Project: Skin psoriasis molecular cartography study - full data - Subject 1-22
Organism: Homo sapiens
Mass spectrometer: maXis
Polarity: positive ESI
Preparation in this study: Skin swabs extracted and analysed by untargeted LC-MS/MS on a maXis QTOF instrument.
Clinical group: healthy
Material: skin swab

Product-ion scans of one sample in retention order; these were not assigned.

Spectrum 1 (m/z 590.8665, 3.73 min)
87.0405 15
89.0589 84
104.1021 12
108.0695 14
113.0565 15
117.0881 15
133.0857 100
155.1030 17
158.0881 13
165.0631 14
167.0866 18
177.1092 67
178.1193 13
199.1264 21
210.1210 12
221.1553 23
232.1317 18
233.0657 12
235.1231 11
247.0508 11
265.1583 22
279.1492 12
283.1037 11
283.1830 12
292.1525 13
300.1910 15
309.1390 11
345.1301 11
353.2205 24
391.1916 12
398.0428 12
413.1845 11
430.2711 11
454.8058 14
508.2820 12
589.3091 16

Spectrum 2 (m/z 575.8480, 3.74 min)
103.0374 100
109.0611 22
133.0833 23
147.0633 59
147.1031 24
163.1046 21
167.0826 20
175.0305 14
177.1128 58
183.0738 17
191.0924 23
192.0952 20
209.1067 15
223.1852 15
235.1236 24
265.1550 15
283.1848 15
297.0757 25
309.1852 19
311.1421 25
312.0800 13
327.0875 26
332.1284 18
336.0982 15
356.2262 21
358.2443 16
369.1811 17
419.2238 20
424.2612 14
428.2472 15
479.1758 15
486.5435 16
499.2777 19
518.2770 15
521.2013 18
529.2454 21

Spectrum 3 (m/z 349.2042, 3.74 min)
166.0848 81
169.0830 68
173.0677 31
220.1013 100
236.9196 28
253.1852 47
289.2350 42
314.9908 74
321.1799 67
332.2226 60

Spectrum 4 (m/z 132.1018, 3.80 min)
80.9922 20
86.0971 100
101.9785 8
104.0686 13
132.1033 75

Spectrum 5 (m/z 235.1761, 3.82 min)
86.0847 7
86.0982 15
193.1651 4
217.0977 7
235.1800 100

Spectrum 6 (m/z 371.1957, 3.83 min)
100.9521 10
109.0592 8
121.0394 10
127.1462 15
165.0751 19
178.0601 7
183.1332 9
189.0659 8
200.0931 23
201.0954 11
205.0910 15
206.1025 6
213.1255 10
219.0572 4
240.0921 9
249.0770 15
256.9952 9
265.0919 10
273.0954 10
283.1105 5
288.9869 12
301.0708 9
301.2167 9
309.1948 13
329.1774 13
331.0206 9
343.2122 3
343.7947 4
343.9249 6
346.8567 9
353.1059 7
353.1424 8
355.2083 9
359.8665 3
369.1476 7
371.1956 100

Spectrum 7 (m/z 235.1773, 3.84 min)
86.0957 16
101.0631 6
175.0736 3
194.1129 4
194.9431 4
209.0051 4
211.9415 2
235.1800 100

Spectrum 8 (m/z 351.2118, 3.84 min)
195.1367 24
205.0612 17
221.0778 17
225.1634 5
288.0105 22
312.1153 25
335.1798 5
349.1959 19
351.2127 100

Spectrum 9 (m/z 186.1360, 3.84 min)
75.0228 12
99.0602 11
111.1127 7
119.9632 5
127.0919 22
139.0717 10
145.1029 37
163.1138 100
164.1239 39
181.1274 74
182.1364 11

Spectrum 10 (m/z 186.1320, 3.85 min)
83.0882 8
89.0415 5
93.0352 6
97.0429 6
98.9883 7
117.9985 6
127.0955 8
145.1048 8
163.1148 100
164.1193 10
168.1164 7
169.0874 7
181.1241 22
182.1228 7
186.1317 57

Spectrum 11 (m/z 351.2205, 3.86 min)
143.0677 25
173.0185 22
177.1044 23
181.0491 30
242.1001 48
251.0820 40
252.9340 22
261.0176 31
266.1811 38
287.0513 16
296.1597 39
333.0913 33
333.3520 52
349.1581 33
349.1971 100

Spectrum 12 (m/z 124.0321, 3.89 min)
102.9694 32
108.9573 100

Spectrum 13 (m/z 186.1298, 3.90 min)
145.1032 10
163.1139 100
164.1171 15
181.1254 31
182.1231 6
186.1299 62

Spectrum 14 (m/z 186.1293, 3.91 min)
94.0388 5
121.0674 5
127.0918 6
145.1015 15
146.1086 6
163.1137 100
164.1151 13
169.1219 5
175.0359 8
181.1240 18
186.1300 59

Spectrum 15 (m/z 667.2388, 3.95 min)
133.0898 26
203.0682 8
209.0896 11
225.0945 10
228.9126 10
289.0482 4
297.9557 8
313.1017 11
333.0505 12
353.1535 7
360.8779 7
378.9831 8
404.9760 6
408.1299 7
413.1545 10
418.0609 8
421.1362 4
425.2386 10
433.2293 9
440.1535 9
476.1082 6
488.1584 11
489.1539 5
560.7454 2
588.2603 6
592.2479 13
619.2109 7
620.2166 8
622.0193 9
622.0508 14
647.1930 9
652.4204 3
665.2583 6
665.3705 9
667.2358 100

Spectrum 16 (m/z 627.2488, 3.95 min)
165.0484 12
175.0720 20
177.0627 15
191.0682 23
209.0801 100
210.0776 15
263.0898 11
265.1310 15
275.2070 13
303.1131 9
309.1611 13
309.9501 12
315.2369 22
322.1839 21
323.8382 8
345.1399 8
363.1677 19
381.1408 11
383.1413 9
385.1255 17
386.1245 11
405.1514 17
413.8853 9
416.1454 12
417.1522 20
441.1069 11
442.2505 15
503.2111 14
526.3047 13
541.3295 14
579.2000 12
624.0429 21
624.0888 11
625.2361 11
625.3051 9
625.3796 10

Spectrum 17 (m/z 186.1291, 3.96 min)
79.0205 4
163.1142 100
164.1186 19
165.1115 4
181.1252 46
186.1313 62

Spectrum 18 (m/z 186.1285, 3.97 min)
79.0249 6
80.0247 8
97.0442 6
117.0729 5
127.1009 7
145.1044 19
163.1146 100
164.1170 7
181.1283 35
181.9501 11
186.1309 62

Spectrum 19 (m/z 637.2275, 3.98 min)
167.0672 18
170.9922 13
171.0589 9
179.1241 8
179.2128 7
205.0468 7
255.1238 20
265.0697 12
267.1559 19
271.1251 10
274.0944 14
278.1375 14
289.0712 12
297.0784 14
304.0798 9
333.1814 15
403.2033 8
405.1375 15
409.1091 9
416.0265 10
423.1117 7
440.1351 23
459.1881 15
478.1791 10
481.1650 13
482.1305 11
533.2774 13
567.3195 9
579.2297 11
581.1964 9
588.1488 7
621.9137 10
628.2789 9
635.2031 11
635.3134 16
637.2231 100

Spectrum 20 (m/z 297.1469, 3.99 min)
123.1204 15
124.0568 12
131.0817 16
165.0860 14
174.1346 13
183.1379 8
185.0212 9
195.0769 14
209.1297 13
211.0818 8
213.0990 16
217.1996 14
219.0848 16
225.0897 13
237.0947 19
237.2238 9
238.0974 11
239.2344 6
251.2369 11
252.1035 8
257.2482 30
260.9135 14
261.1269 12
267.0903 13
276.0907 8
279.1304 34
279.1606 10
279.2291 9
280.1344 3
280.2032 19
281.1782 13
295.0742 24
295.1368 27
295.1678 19
297.1510 100

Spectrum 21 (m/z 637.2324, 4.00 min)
89.0645 28
133.0891 22
152.0185 19
161.1159 26
181.0605 22
182.0529 27
243.1595 23
304.1051 16
321.1232 23
327.1596 11
356.1603 15
362.9865 14
424.1044 20
444.0530 14
452.2245 16
459.2736 12
493.0937 13
514.6938 14
516.0425 11
559.2809 15
578.2833 16
588.1953 16
599.2664 7
606.3923 14
627.8106 18
635.2020 26
635.3816 25
637.2247 100

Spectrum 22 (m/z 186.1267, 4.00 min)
75.0255 7
79.0211 4
89.0396 7
105.9391 6
127.0936 26
128.0985 6
143.0908 7
145.1056 14
146.1038 5
163.1138 76
165.1147 5
169.0646 6
177.0179 5
179.9619 6
179.9790 6
181.0605 5
181.1237 68
181.1555 4
181.1770 7
181.2175 6
182.1257 9
184.1349 8
186.1303 100

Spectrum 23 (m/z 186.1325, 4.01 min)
99.0633 11
127.0940 8
145.1044 15
163.1143 100
164.1160 12
181.1253 42
186.1316 52

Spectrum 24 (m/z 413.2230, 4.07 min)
99.0454 100
107.0847 41
143.1103 68
166.0260 50
166.0789 60
168.9938 34
187.1448 20
195.9861 58
198.0738 62
199.1553 57
209.0738 54
211.0869 49
223.0938 29
228.9591 36
251.0899 43
251.1635 51
261.1083 50
295.2267 77
301.1008 92
313.2038 55
333.1975 38
338.9972 38
342.2362 51
360.2509 43
371.1647 38
373.2320 52
379.2382 41
388.2488 40
393.2424 24
400.7712 20
410.1879 27
410.9747 40
411.2067 88

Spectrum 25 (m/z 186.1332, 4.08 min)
93.0396 7
95.0204 6
99.0616 11
103.0546 9
111.0430 6
121.0645 5
127.0896 9
144.9832 7
144.9987 7
145.1033 20
161.9793 4
163.1150 100
164.1150 18
167.0724 5
180.0229 5
181.1221 27
183.1239 4
186.1321 100

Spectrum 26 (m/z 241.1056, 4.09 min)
85.1011 5
126.9739 8
129.0883 14
161.0115 10
197.1412 8
200.2015 12
241.1072 100

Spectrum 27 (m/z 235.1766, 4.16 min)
86.0965 100
97.0663 35
105.0720 21
136.0070 25
191.1641 20
212.9968 16
217.1094 28
219.1426 12

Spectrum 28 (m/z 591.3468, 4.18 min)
117.0780 5
133.0854 14
155.0815 9
163.0353 13
167.0636 7
177.0514 11
177.1102 13
179.1100 14
195.1245 14
204.0769 13
205.0932 8
205.1118 14
209.0811 12
233.1300 12
234.1298 7
235.0962 11
253.1328 11
277.0872 6
278.1923 100
279.1965 40
280.2010 11
299.1046 11
331.1478 8
354.0799 7
371.1086 11
375.2124 11
386.2351 12
401.1866 10
407.2148 11
429.2033 9
461.1509 9
495.1319 5
509.9100 14
517.1105 8
555.2827 11
565.9944 5

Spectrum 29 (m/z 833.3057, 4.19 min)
109.0614 17
175.0313 19
179.0673 35
183.0693 20
188.0737 18
189.1658 20
192.0760 16
205.0469 32
207.0651 20
247.0701 16
255.0271 40
339.1108 17
344.2339 16
355.0040 19
363.1473 22
392.2176 28
422.1299 13
435.1407 10
439.7177 25
444.1113 12
453.1422 12
454.1723 22
479.2543 19
535.2197 16
542.9160 10
559.1848 21
597.2072 12
607.1866 12
621.2278 12
716.2646 19
731.9395 27
783.3265 13
808.0142 16
814.5427 11
831.3010 33
833.3067 100

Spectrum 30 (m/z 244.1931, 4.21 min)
101.0939 11
181.1611 16
226.1782 100
227.1849 20

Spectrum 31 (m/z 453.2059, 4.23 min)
103.0364 17
121.0390 11
167.0702 12
195.0316 8
196.0947 18
221.1142 8
256.1028 11
267.1186 17
309.1691 11
314.9473 11
357.1112 9
369.9498 11
396.2435 4
408.0608 13
419.2955 15
445.0887 11
451.1875 15
451.2170 8
451.2630 16
451.2908 17
453.2118 100

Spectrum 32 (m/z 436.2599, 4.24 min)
102.0703 31
107.0737 15
133.0910 33
139.0558 32
171.0999 24
172.0517 6
177.1151 26
184.1181 22
194.0931 24
201.1091 21
213.1086 34
227.1211 33
228.1375 35
231.1212 16
245.1391 48
246.1423 19
261.0461 29
297.1133 25
311.2300 38
328.1116 17
335.1744 14
337.1529 19
340.0745 23
366.1002 18
375.1652 16
376.9084 19
383.2103 24
401.2158 100
403.2307 29
419.2050 31

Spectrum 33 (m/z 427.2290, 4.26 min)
83.0491 7
91.0508 5
97.1008 8
128.9952 7
177.1157 6
188.0066 6
191.0682 8
206.0939 3
211.0983 6
225.1068 3
227.1287 5
249.0606 7
249.1188 5
261.1434 5
275.1149 4
287.1988 5
320.1482 5
322.1827 3
334.1636 5
355.0006 7
357.9981 5
374.2209 5
381.2359 4
382.9384 4
384.9822 4
387.0422 3
407.2604 3
411.1455 4
417.1611 4
425.1981 7
425.2531 7
427.2317 100

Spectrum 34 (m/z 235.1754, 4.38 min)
86.0979 100
87.0992 36
99.0298 29
173.0757 25
233.0747 47

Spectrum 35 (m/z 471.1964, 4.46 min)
111.0465 16
122.1085 12
126.0999 13
161.0921 13
177.1103 27
197.1158 13
211.1344 15
213.1109 13
221.1389 3
227.0579 18
240.7860 18
245.1367 11
247.1224 13
263.0760 22
298.2363 16
299.1248 6
301.0973 16
319.1040 40
319.1294 16
338.9385 16
345.1649 10
347.1813 13
348.2330 8
349.2070 16
357.1018 10
397.2390 8
419.2270 5
429.1988 12
435.2433 15
435.3329 15
453.2515 15
455.2205 16
467.8495 4
471.1916 100

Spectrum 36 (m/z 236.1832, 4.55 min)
86.0945 82
190.1570 24
194.9915 23
212.9906 27
219.0244 19
228.9673 6
236.1855 100

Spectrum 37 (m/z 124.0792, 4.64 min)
115.9607 100

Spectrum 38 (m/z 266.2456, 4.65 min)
113.1505 6
145.1054 3
182.1909 7
192.0946 9
193.1904 7
194.9819 13
220.8598 3
226.0442 11
228.9593 7
232.1240 12
235.2322 14
237.1152 7
243.0826 9
246.2243 11
247.2339 12
248.2365 12
249.1867 11
249.2591 8
264.2443 12
266.2451 100

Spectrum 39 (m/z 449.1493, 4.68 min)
125.0931 23
159.1180 14
161.0606 14
163.0165 8
183.1142 10
209.1896 12
213.1064 16
222.0828 13
233.1165 10
241.1432 20
242.1479 29
243.1451 12
260.1579 14
265.1708 18
285.0708 13
299.1042 10
310.0674 11
310.0952 13
317.0907 9
335.1841 15
337.0271 24
387.2274 14
390.3463 13
392.4371 9
393.0875 100
404.0975 16
422.1394 8
429.2409 21
436.2308 11
438.2693 8
447.0828 17
447.1189 18
447.2384 14
447.2762 9
447.3009 8
449.1515 45

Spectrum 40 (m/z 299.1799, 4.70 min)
95.0506 9
107.0501 10
165.0880 6
170.0685 6
216.0526 12
239.2432 5
240.2310 30
252.1702 9
253.0573 5
257.1579 8
257.2472 14
258.2429 12
283.1524 4
283.2615 6
284.1992 6
299.1843 100
